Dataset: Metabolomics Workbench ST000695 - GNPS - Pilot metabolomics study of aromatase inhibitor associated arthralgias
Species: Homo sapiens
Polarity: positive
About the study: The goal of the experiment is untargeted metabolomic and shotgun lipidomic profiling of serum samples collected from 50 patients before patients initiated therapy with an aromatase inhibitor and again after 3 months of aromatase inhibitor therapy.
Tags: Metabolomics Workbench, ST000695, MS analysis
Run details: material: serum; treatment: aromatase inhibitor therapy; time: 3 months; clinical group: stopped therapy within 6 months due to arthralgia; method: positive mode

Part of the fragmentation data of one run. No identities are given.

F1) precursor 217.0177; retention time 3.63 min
217.018	100
173.079	17
155.072	14
175.984	10
98.978	9
111.045	8
83.049	4
101.062	4
55.059	4
157.977	3

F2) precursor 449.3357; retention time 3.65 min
449.339	100
59.063	98
279.233	20
153.124	10
368.341	7
388.978	7
195.039	7
326.918	7
432.346	6
414.355	4

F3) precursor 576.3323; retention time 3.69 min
531.270	100
576.329	72
119.086	31
559.472	29
397.199	13
559.299	9
133.065	8
411.182	7
279.228	6
541.462	6

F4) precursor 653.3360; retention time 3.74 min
369.182	100
653.336	88
636.327	74
447.172	60
597.229	40
580.271	30
621.316	20
541.159	16
181.028	14
597.281	6

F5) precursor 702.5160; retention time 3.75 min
702.512	100
177.092	19
503.302	11
133.084	4
133.063	2
185.099	1
177.114	1
304.324	1
550.217	1

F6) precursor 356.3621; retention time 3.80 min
59.063	100
356.360	48
339.337	21
321.274	9
298.311	8
253.140	7
339.227	6
339.164	6
227.130	5
320.231	5

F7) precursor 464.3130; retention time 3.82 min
447.291	100
423.323	35
181.027	8
429.367	6
447.121	6
165.086	4
165.096	3
446.396	3
341.021	3

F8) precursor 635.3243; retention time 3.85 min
635.325	100
579.262	30
523.195	20
467.140	12
219.174	7
59.063	5
335.180	4
579.304	4
163.108	4
241.188	3

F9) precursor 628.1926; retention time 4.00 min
371.101	100
355.070	91
628.192	56
445.119	27
223.063	22
341.017	20
266.998	19
281.051	19
429.089	15
297.080	8

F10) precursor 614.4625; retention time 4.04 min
614.465	100
177.091	25
415.241	12
597.509	4
597.453	3
280.233	3
579.525	2
415.265	2
87.044	2
279.233	2

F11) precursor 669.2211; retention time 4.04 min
669.219	100
59.061	14
606.905	6
279.098	3
607.107	3
184.079	2
652.360	2

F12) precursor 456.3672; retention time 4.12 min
439.340	100
456.364	52
351.325	52
333.314	43
315.303	21
361.313	15
395.352	12
317.318	9
415.268	8
379.314	7

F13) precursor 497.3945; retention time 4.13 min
497.400	100
59.063	33
415.269	13
437.305	11
184.073	9
377.060	7
377.291	7
284.179	6
480.377	5
133.087	3

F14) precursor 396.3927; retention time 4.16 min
59.063	100
149.023	78
396.395	46
379.211	37
101.060	16
249.077	14
261.148	9
379.307	7
113.133	6
71.088	5

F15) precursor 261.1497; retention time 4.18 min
98.976	100
158.998	89
159.038	60
99.983	56
98.987	50
160.012	41
139.999	37
159.966	33
201.027	24
141.010	20

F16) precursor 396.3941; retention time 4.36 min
59.062	100
149.024	44
396.392	35
379.209	20
101.060	10
249.079	6
261.147	5
187.096	3
113.131	3
379.294	2

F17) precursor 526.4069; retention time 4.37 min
177.092	100
327.189	54
133.064	12
509.404	5
491.432	5
133.086	4
89.061	4
485.186	2

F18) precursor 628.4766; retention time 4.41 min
628.475	100
177.091	37
611.431	11
355.071	7
371.102	6
415.230	5
133.063	3
445.119	3
221.121	1
223.060	1

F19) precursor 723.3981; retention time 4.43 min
723.405	100
59.064	8
682.214	5
663.370	5
706.385	2

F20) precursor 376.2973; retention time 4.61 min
376.298	100
341.304	23
256.963	17
182.188	10
341.187	9
315.982	8
135.029	6
359.260	2

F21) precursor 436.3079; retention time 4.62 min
436.307	100
376.284	49
419.311	31
149.026	17
394.302	13
275.158	12
391.282	11
167.035	6
85.101	5
293.174	5

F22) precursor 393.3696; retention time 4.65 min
376.257	100
109.103	79
149.024	44
150.027	38
151.028	30
67.057	27
358.209	22
195.032	17
376.307	14
322.204	13

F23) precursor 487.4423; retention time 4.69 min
487.447	100
59.063	36
427.257	21
135.125	6
237.081	6
470.363	6
469.356	6
427.240	5
427.027	5
426.997	3

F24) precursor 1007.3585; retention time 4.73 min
1007.354	100
895.231	40
951.290	25
479.078	4

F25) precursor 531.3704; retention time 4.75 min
531.365	100
59.063	14

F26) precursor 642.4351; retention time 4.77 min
625.321	100
513.195	12
569.260	11
512.193	9
568.256	5
509.185	4
621.308	3
453.121	3
511.191	3
456.128	3

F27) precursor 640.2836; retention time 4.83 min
623.315	100
511.192	27
567.255	26
510.190	18
622.313	11
566.250	8
455.130	6
454.126	6
336.182	4
280.119	3

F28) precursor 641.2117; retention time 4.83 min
624.320	100
512.192	15
568.256	13
511.191	12
623.317	12
567.253	5
510.188	3
455.128	3
456.128	2

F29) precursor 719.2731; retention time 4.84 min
719.280	100
184.074	20
701.556	3
451.151	2
659.271	1
621.300	1
659.247	1
465.347	1
86.102	1
99.094	1

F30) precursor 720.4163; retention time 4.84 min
720.417	100
100.113	9
621.310	9
184.074	8
83.088	2
660.273	2
185.074	2
640.295	1
509.196	1

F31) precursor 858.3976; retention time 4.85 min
237.084	100
858.394	46
195.036	32
238.087	26
621.297	11
196.038	9
116.970	9
184.073	6
644.284	6
621.320	4

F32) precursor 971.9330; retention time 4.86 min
621.314	100
622.308	29
509.186	28
638.338	26
971.946	23
565.243	20
685.204	13
639.356	11
684.245	10
622.338	8

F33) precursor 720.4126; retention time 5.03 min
720.413	100
100.113	10
621.314	7
184.072	5
466.336	2
465.342	2
185.077	1
83.088	1
509.191	1
702.558	1

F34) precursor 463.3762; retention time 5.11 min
463.377	100
445.374	58
446.124	24
177.090	16
427.375	16
430.085	15
399.361	12
342.028	8
403.362	7
430.102	7

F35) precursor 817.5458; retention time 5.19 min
817.548	100
688.393	70
632.332	31
744.457	22
219.175	22
576.267	17
800.516	13
163.112	9
470.227	8
713.495	8

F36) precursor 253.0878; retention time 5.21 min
195.036	100
116.968	52
59.063	34
253.089	11
134.978	5
152.991	2
114.953	2

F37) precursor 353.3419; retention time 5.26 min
232.983	100
293.004	68
311.013	26
250.995	21
148.889	19
69.073	16
146.872	12
336.328	11
59.063	9
285.276	6

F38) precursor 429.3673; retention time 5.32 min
429.368	100
165.091	97
371.047	31
383.322	17
59.065	14
384.323	14
235.066	13
268.266	10
195.029	8
371.070	8

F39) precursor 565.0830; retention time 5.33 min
371.054	100
195.037	25
329.008	14
565.080	11
310.994	6
116.969	4
353.038	4
268.951	2

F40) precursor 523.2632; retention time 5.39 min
523.260	100
159.080	37
215.081	11
107.049	7
159.019	7
253.117	5
131.085	5
147.077	5
144.055	4
133.067	3

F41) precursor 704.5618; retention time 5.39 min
704.565	100
184.073	24
185.075	10
186.078	8
187.079	2
686.553	1
702.291	1
125.000	1

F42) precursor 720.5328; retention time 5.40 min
720.533	100
621.353	19
518.494	11
690.994	10
500.484	10
184.072	5
680.437	4
280.268	2
661.459	2
500.525	2

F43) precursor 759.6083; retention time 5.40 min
701.557	100
184.073	28

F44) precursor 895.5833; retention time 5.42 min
701.559	100
184.073	19
895.584	15

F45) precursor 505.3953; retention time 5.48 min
505.398	100
59.062	48
487.454	5
428.250	5
444.976	4
445.371	4
408.345	4
470.372	3
117.036	2
470.387	1

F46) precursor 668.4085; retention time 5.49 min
651.377	100
595.320	32
668.400	15
539.259	14
253.123	12
623.335	11
159.078	9
231.077	6
622.324	5
251.103	4

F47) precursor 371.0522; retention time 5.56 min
371.056	100
195.035	97
116.969	60
329.001	21
59.064	18
311.001	14
268.954	12
329.019	9
268.260	9
58.887	7

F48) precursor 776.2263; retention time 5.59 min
776.231	100
355.070	38
371.102	37
184.074	25
445.120	22
429.089	22
281.051	18
341.018	16
741.187	11
503.107	11

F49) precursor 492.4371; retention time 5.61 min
475.294	100
363.173	64
492.434	60
429.374	48
447.348	35
419.231	34
307.110	31
251.047	29
429.353	9
289.177	9

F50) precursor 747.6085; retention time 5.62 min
689.556	100
747.600	58
184.073	39

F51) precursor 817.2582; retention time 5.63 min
817.255	100
219.175	53
179.107	29
800.519	27
688.401	14
759.556	12
184.069	12
59.062	11
470.233	10
632.320	8

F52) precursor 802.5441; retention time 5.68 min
802.553	100
219.175	98
220.178	45
785.525	20
729.466	2
203.142	2

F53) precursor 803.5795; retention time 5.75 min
219.174	100
220.178	82
786.530	29
221.181	20
730.467	3
203.143	2

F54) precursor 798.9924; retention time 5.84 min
184.074	100
411.041	40
587.054	38
507.362	23
217.020	17
763.616	17
781.593	13
780.559	13
483.364	8
461.348	7

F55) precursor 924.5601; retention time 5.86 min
730.535	100
924.559	27
184.072	11

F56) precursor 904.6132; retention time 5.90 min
627.534	100
887.563	15
341.305	5

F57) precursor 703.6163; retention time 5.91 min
184.073	100
685.563	13
125.000	9
701.315	7
86.098	4
184.961	3

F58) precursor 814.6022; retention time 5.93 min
756.552	100
814.604	15
184.073	14

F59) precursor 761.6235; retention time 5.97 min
703.573	100
184.074	27
761.621	12

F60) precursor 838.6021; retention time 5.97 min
780.552	100
838.602	14
184.074	12

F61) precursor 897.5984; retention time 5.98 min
703.573	100
184.074	17
897.602	17

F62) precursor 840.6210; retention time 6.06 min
782.568	100
840.614	22
184.073	12

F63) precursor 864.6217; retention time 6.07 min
806.566	100
864.618	20
184.073	10

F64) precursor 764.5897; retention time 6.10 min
623.501	100
706.535	93
184.073	46
337.274	7
579.534	3

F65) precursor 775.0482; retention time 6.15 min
775.054	100
184.074	9
546.512	4
766.541	4
502.330	4
717.589	3
744.564	3
599.499	2
767.534	2
526.328	2

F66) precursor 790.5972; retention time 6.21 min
732.550	100
184.073	27
369.351	14
756.555	11
757.555	8
404.388	6

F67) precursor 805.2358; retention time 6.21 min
184.073	100
784.575	33
786.587	28
782.569	26
785.571	24
783.574	15
746.482	13
622.483	13
783.548	12
185.078	7

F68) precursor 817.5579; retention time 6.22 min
806.562	100
184.073	24
808.574	17
769.471	17
807.572	15
809.582	15
645.484	14
810.586	9
759.574	3
623.505	2

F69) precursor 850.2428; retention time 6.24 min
850.242	100
355.069	45
371.100	34
445.125	19
429.088	19
815.211	18
281.053	10
184.074	10
341.019	10
806.575	9

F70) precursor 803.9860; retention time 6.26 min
783.569	100
782.566	85
184.073	51
784.570	38
185.076	5
621.482	3
745.475	3

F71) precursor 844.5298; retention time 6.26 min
844.518	100
785.448	19
786.587	11
661.445	5
785.577	3
184.071	2
785.549	1
841.799	1
783.540	1
478.313	1

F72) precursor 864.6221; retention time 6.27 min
806.566	100
864.618	15
184.073	11

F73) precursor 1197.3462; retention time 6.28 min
806.565	100
782.566	56
783.574	20
807.568	15
1197.332	12
804.539	9
184.072	8
828.546	6
805.548	5
829.550	5

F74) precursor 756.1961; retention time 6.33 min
184.073	100
125.000	4

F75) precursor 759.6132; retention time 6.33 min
184.072	100
185.075	36
757.132	20
125.000	10
184.961	7
497.339	5
86.098	4
184.849	4
496.335	3
576.501	3

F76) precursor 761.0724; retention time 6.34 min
184.073	100
185.076	32
186.077	14
125.000	4
759.567	2

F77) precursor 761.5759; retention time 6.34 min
761.573	100
184.073	27
185.076	12
186.077	8
187.080	1
759.131	1
124.999	1

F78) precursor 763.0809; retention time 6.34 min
184.073	100
185.076	58
186.077	51
761.569	18
187.081	16
188.081	9
86.096	5

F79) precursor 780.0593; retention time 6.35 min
759.569	100
758.565	69
184.073	55
760.571	48
185.075	7
721.475	5
597.485	4

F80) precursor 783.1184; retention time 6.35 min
184.072	100
185.075	11
125.000	4
86.098	2
781.057	2

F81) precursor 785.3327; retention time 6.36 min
184.073	100
185.076	34
186.077	18
783.046	3

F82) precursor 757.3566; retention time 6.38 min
184.073	100
185.075	13
186.081	4
415.665	4
125.000	3
502.340	3
415.302	2

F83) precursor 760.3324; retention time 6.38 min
184.073	100
185.076	47
186.078	20
758.128	7
125.000	5
86.098	2

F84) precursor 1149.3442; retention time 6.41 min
758.567	100
782.566	47
759.568	17
184.073	8
781.550	7
780.551	7
783.568	6
1149.341	5
760.570	2

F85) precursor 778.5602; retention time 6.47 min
758.563	100
778.566	92
184.073	40
579.535	30
637.521	3
759.573	3

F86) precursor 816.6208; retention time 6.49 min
758.567	100
816.616	18
184.073	14
808.583	3

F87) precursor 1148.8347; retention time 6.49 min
758.564	100
759.565	37
780.549	33
1148.836	25
746.568	20
782.563	20
781.552	19
747.566	15
184.073	11
784.572	6

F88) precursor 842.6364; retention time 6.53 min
784.584	100
842.635	16
184.073	11

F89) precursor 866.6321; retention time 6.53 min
808.583	100
866.634	18
184.073	11

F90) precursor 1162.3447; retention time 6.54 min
758.566	100
784.582	62
782.566	41
759.573	27
808.583	23
785.588	16
184.072	14
1162.342	13
746.571	8
780.550	7

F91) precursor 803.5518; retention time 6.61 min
803.558	100
784.580	17
184.072	12
528.342	6
601.513	4
782.564	4
758.550	4
763.461	4
478.324	4
786.591	3

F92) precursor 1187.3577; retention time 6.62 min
784.581	100
772.581	33
806.565	27
785.584	21
1187.348	19
808.581	15
758.567	10
766.572	9
184.073	9
773.581	6

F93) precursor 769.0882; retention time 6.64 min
184.072	100
753.583	28
185.077	25
731.603	17
186.077	10
735.568	8
694.507	7
734.570	6
769.079	6
627.518	5

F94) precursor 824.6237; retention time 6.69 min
766.572	100
184.073	16

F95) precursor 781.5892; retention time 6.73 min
184.073	100
760.582	67
761.584	59
772.582	44
734.563	44
773.584	40
735.570	33
722.479	20
598.482	14
185.076	6

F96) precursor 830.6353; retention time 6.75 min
772.582	100
830.638	21
184.072	14
771.485	4
647.502	2

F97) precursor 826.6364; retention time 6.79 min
768.586	100
826.633	25
184.073	14

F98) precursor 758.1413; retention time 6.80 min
184.073	100
185.076	4
124.999	2

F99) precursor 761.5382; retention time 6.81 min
184.073	100
185.075	38
759.142	16
125.000	8
184.961	4
497.340	4
86.098	3
496.337	3
578.518	2

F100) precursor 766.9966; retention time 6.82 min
184.072	100
761.575	12
760.583	7
625.516	7
185.075	3
124.999	3
581.546	3
526.323	3
480.345	2
626.519	2
